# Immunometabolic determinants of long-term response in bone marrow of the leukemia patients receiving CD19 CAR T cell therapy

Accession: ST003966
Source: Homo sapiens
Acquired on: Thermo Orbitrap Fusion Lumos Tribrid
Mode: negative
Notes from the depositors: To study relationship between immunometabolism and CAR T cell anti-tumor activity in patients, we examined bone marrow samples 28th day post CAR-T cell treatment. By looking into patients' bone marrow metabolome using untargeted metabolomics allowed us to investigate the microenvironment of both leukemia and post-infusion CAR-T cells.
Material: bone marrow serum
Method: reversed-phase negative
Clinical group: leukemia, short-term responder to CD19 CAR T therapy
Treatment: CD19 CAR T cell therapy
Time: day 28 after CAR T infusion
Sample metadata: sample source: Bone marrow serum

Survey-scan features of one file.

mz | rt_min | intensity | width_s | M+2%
384.0471 | 8.44 | 4.1e5 | 3 | -
455.2291 | 8.44 | 3.0e5 | 2 | -
485.9864 | 8.44 | 2.6e5 | 2 | -
301.0482 | 8.44 | 2.5e5 | 27 | -
265.0102 | 8.45 | 5.4e5 | 62 | -
194.9881 | 8.45 | 4.7e5 | 15 | -
268.9853 | 8.47 | 7.2e5 | 48 | -
219.8455 | 8.47 | 2.1e5 | 36 | -
197.0031 | 8.48 | 6.8e5 | 35 | -
507.3286 | 8.48 | 4.9e5 | 58 | -
234.9835 | 8.48 | 2.6e5 | 11 | -
279.0259 | 8.48 | 1.9e5 | 35 | -
215.0513 | 8.49 | 1.3e6 | 3 | -
273.0166 | 8.49 | 1.1e6 | 46 | -
243.0333 | 8.49 | 4.8e5 | 4 | -
157.0870 | 8.49 | 4.4e5 | 6 | -
154.9926 | 8.49 | 4.3e5 | 46 | -
505.3020 | 8.49 | 4.2e5 | 4 | -
212.9973 | 8.49 | 3.9e5 | 45 | -
287.2228 | 8.49 | 3.1e5 | 6 | -
128.9966 | 8.49 | 2.4e5 | 68 | -
257.8192 | 8.49 | 2.3e5 | 24 | -
255.8222 | 8.49 | 2.0e5 | 20 | -
611.3805 | 8.50 | 1.1e6 | 3 | -
202.9937 | 8.50 | 7.1e5 | 55 | -
169.0082 | 8.50 | 3.0e5 | 51 | -
229.8743 | 8.50 | 1.9e5 | 36 | -
132.9907 | 8.50 | 1.9e5 | 86 | -
299.1865 | 8.51 | 4.8e5 | 4 | -
491.2859 | 8.51 | 2.5e5 | 3 | -
260.9794 | 8.52 | 2.7e5 | 29 | -
186.9988 | 8.53 | 8.3e5 | 43 | -
207.0052 | 8.53 | 4.5e5 | 33 | -
269.0218 | 8.53 | 3.9e5 | 51 | -
395.0337 | 8.53 | 3.9e5 | 99 | -
211.0187 | 8.53 | 2.8e5 | 34 | -
383.0340 | 8.53 | 1.7e5 | 17 | -
481.3132 | 8.54 | 5.4e5 | 56 | -
595.2896 | 8.54 | 5.3e5 | 21 | -
285.0164 | 8.54 | 4.3e5 | 75 | -
275.0230 | 8.54 | 1.9e5 | 2 | -
315.0274 | 8.55 | 4.3e5 | 55 | -
335.0335 | 8.55 | 3.7e5 | 55 | -
634.3344 | 8.55 | 2.8e5 | 42 | -
217.0093 | 8.55 | 2.6e5 | 45 | -
220.9843 | 8.57 | 1.1e6 | 6 | -
305.0231 | 8.57 | 1.0e6 | 50 | -
319.0388 | 8.57 | 5.3e5 | 34 | -
248.9792 | 8.57 | 4.4e5 | 10 | -
775.3024 | 8.57 | 2.4e5 | 2 | -
299.0326 | 8.58 | 2.3e5 | 31 | -
276.9914 | 8.59 | 1.1e6 | 53 | -
229.0094 | 8.59 | 1.0e6 | 10 | -
251.0925 | 8.59 | 8.3e5 | 3 | -
181.0083 | 8.59 | 1.8e5 | 26 | -
249.0157 | 8.61 | 3.4e5 | 54 | -
237.0157 | 8.61 | 2.4e5 | 51 | -
315.1815 | 8.61 | 1.8e5 | 3 | -
214.9937 | 8.62 | 9.2e5 | 33 | -
183.1391 | 8.62 | 6.1e5 | 2 | -
162.9988 | 8.63 | 3.2e5 | 4 | -
289.0284 | 8.63 | 2.6e5 | 29 | -
491.2287 | 8.64 | 5.3e5 | 2 | -
337.1423 | 8.64 | 2.9e5 | 5 | -
411.1852 | 8.64 | 2.8e5 | 4 | -
556.3247 | 8.65 | 1.1e6 | 4 | -
275.0128 | 8.65 | 3.3e5 | 57 | -
178.2953 | 8.65 | 3.1e5 | 11 | -
496.3042 | 8.65 | 2.6e5 | 3 | -
508.3399 | 8.65 | 1.9e5 | 5 | -
542.3369 | 8.66 | 4.3e5 | 59 | -
427.1799 | 8.66 | 2.2e5 | 7 | -
413.2006 | 8.66 | 2.0e5 | 4 | -
603.0301 | 8.66 | 1.9e5 | 15 | -
611.3806 | 8.67 | 5.9e5 | 2 | -
371.0338 | 8.67 | 1.8e5 | 10 | -
441.0570 | 8.67 | 1.7e5 | 16 | -
283.0009 | 8.68 | 1.1e6 | 55 | -
505.2082 | 8.68 | 9.9e5 | 2 | -
313.1196 | 8.68 | 9.3e5 | 2 | -
285.2070 | 8.68 | 7.5e5 | 5 | -
187.1340 | 8.68 | 6.5e5 | 2 | -
235.0000 | 8.68 | 5.5e5 | 70 | -
297.0169 | 8.68 | 4.2e5 | 58 | -
284.9802 | 8.68 | 3.8e5 | 17 | -
213.0145 | 8.68 | 2.4e5 | 27 | -
503.0359 | 8.68 | 1.8e5 | 11 | -
444.9946 | 8.68 | 1.7e5 | 4 | -
287.0126 | 8.69 | 8.6e5 | 42 | -
185.1183 | 8.69 | 2.5e5 | 7 | -
612.2617 | 8.69 | 1.7e5 | 27 | -
369.1741 | 8.70 | 3.8e5 | 5 | -
608.3191 | 8.70 | 3.4e5 | 45 | -
321.0354 | 8.70 | 1.8e5 | 7 | -
236.9792 | 8.71 | 1.2e6 | 3 | -
329.0040 | 8.71 | 1.1e6 | 63 | -
625.3601 | 8.71 | 6.9e5 | 4 | -
329.1972 | 8.71 | 5.4e5 | 2 | -
234.9833 | 8.71 | 2.0e5 | 5 | -
193.0086 | 8.71 | 1.8e5 | 18 | -
487.0422 | 8.71 | 1.7e5 | 7 | -
258.9812 | 8.72 | 1.3e6 | 5 | -
635.3302 | 8.72 | 6.2e5 | 3 | -
611.2857 | 8.72 | 5.8e5 | 2 | -
357.0369 | 8.73 | 2.1e5 | 27 | -
689.3220 | 8.73 | 1.9e5 | 4 | -
267.0063 | 8.74 | 7.3e5 | 56 | -
213.0226 | 8.75 | 1.1e6 | 5 | -
475.2679 | 8.75 | 7.9e5 | 2 | -
224.9961 | 8.75 | 7.4e5 | 38 | -
257.1759 | 8.75 | 4.7e5 | 5 | -
301.2022 | 8.75 | 2.7e5 | 2 | -
443.2113 | 8.75 | 2.1e5 | 6 | -
555.0296 | 8.75 | 1.8e5 | 8 | -
294.9825 | 8.76 | 5.4e5 | 4 | -
255.1602 | 8.76 | 4.0e5 | 3 | -
870.5478 | 8.76 | 1.7e5 | 5 | -
361.0103 | 8.77 | 1.0e6 | 55 | -
315.0076 | 8.77 | 8.2e5 | 54 | -
321.0175 | 8.77 | 7.9e5 | 82 | -
230.9883 | 8.77 | 7.0e5 | 45 | -
317.0231 | 8.77 | 5.7e5 | 38 | -
219.0051 | 8.77 | 5.5e5 | 23 | -
261.0156 | 8.77 | 5.0e5 | 41 | -
277.0099 | 8.77 | 4.7e5 | 58 | -
367.0395 | 8.77 | 3.1e5 | 44 | -
166.9927 | 8.77 | 2.9e5 | 51 | -
291.0264 | 8.77 | 1.7e5 | 35 | -
337.0293 | 8.78 | 1.2e6 | 39 | -
316.9866 | 8.78 | 8.2e5 | 17 | -
262.9946 | 8.78 | 7.8e5 | 65 | -
351.0449 | 8.78 | 4.4e5 | 32 | -
647.2368 | 8.78 | 3.9e5 | 2 | -
347.0334 | 8.78 | 3.9e5 | 52 | -
227.0123 | 8.78 | 2.9e5 | 45 | -
530.3020 | 8.78 | 2.8e5 | 40 | -
331.0389 | 8.78 | 2.2e5 | 29 | -
448.1384 | 8.78 | 1.8e5 | 5 | -
149.9369 | 8.78 | 1.7e5 | 5 | -
318.9826 | 8.79 | 8.7e5 | 31 | -
288.9915 | 8.80 | 5.9e5 | 50 | -
280.9851 | 8.81 | 9.4e5 | 39 | -
303.0074 | 8.81 | 8.8e5 | 59 | -
447.1349 | 8.81 | 8.6e5 | 8 | -
296.9795 | 8.81 | 6.0e5 | 7 | -
309.0169 | 8.81 | 3.9e5 | 51 | -
134.8946 | 8.81 | 3.3e5 | 48 | -
301.0285 | 8.81 | 3.0e5 | 29 | -
221.0038 | 8.81 | 3.0e5 | 64 | -
259.0193 | 8.81 | 2.6e5 | 30 | -
239.0130 | 8.81 | 2.3e5 | 48 | -
333.0177 | 8.82 | 8.2e5 | 76 | -
611.3807 | 8.82 | 5.8e5 | 6 | -
389.0431 | 8.82 | 1.7e5 | 8 | -
353.0239 | 8.83 | 7.4e5 | 70 | -
459.0470 | 8.83 | 3.7e5 | 71 | -
481.1880 | 8.83 | 1.7e5 | 4 | -
506.2656 | 8.84 | 1.2e6 | 3 | -
607.3496 | 8.84 | 1.1e6 | 4 | -
584.2822 | 8.84 | 9.6e5 | 3 | -
547.2242 | 8.84 | 9.0e5 | 3 | -
943.6395 | 8.84 | 7.9e5 | 2 | -
588.2251 | 8.84 | 7.7e5 | 2 | -
484.2836 | 8.84 | 7.4e5 | 2 | -
178.2963 | 8.84 | 6.3e5 | 10 | -
342.9832 | 8.84 | 6.1e5 | 7 | -
241.1446 | 8.84 | 4.7e5 | 2 | -
427.0405 | 8.84 | 3.8e5 | 92 | -
537.0391 | 8.84 | 2.4e5 | 17 | -
521.0068 | 8.84 | 2.3e5 | 5 | -
269.0126 | 8.85 | 4.6e5 | 5 | -
198.9989 | 8.85 | 3.5e5 | 36 | -
379.0395 | 8.85 | 3.4e5 | 40 | -
478.1985 | 8.86 | 1.2e6 | 3 | -
307.0192 | 8.86 | 6.0e5 | 31 | -
329.0232 | 8.86 | 3.6e5 | 54 | -
324.0170 | 8.86 | 1.8e5 | 4 | -
245.0210 | 8.87 | 2.3e5 | 14 | -
353.0041 | 8.89 | 1.0e6 | 70 | -
346.9946 | 8.90 | 9.2e5 | 55 | -
295.0012 | 8.90 | 6.7e5 | 48 | -
564.3308 | 8.90 | 2.7e5 | 34 | -
350.2102 | 8.91 | 6.9e5 | 2 | -
245.0030 | 8.91 | 6.5e5 | 56 | -
526.2483 | 8.91 | 5.5e5 | 8 | -
609.3649 | 8.91 | 3.6e5 | 4 | -
356.9795 | 8.91 | 2.1e5 | 4 | -
379.0009 | 8.92 | 1.3e6 | 52 | -
349.0293 | 8.92 | 4.9e5 | 50 | -
328.9860 | 8.92 | 3.9e5 | 45 | -
575.0360 | 8.92 | 2.4e5 | 5 | -
446.9908 | 8.92 | 2.3e5 | 10 | -
389.0426 | 8.92 | 2.0e5 | 5 | -
327.0076 | 8.93 | 6.6e5 | 51 | -
339.0256 | 8.93 | 4.4e5 | 36 | -
407.0332 | 8.93 | 4.0e5 | 68 | -
293.0223 | 8.93 | 3.7e5 | 28 | -
634.3347 | 8.93 | 2.5e5 | 6 | -
356.0232 | 8.93 | 2.2e5 | 7 | -
832.5999 | 8.93 | 2.0e5 | 4 | -
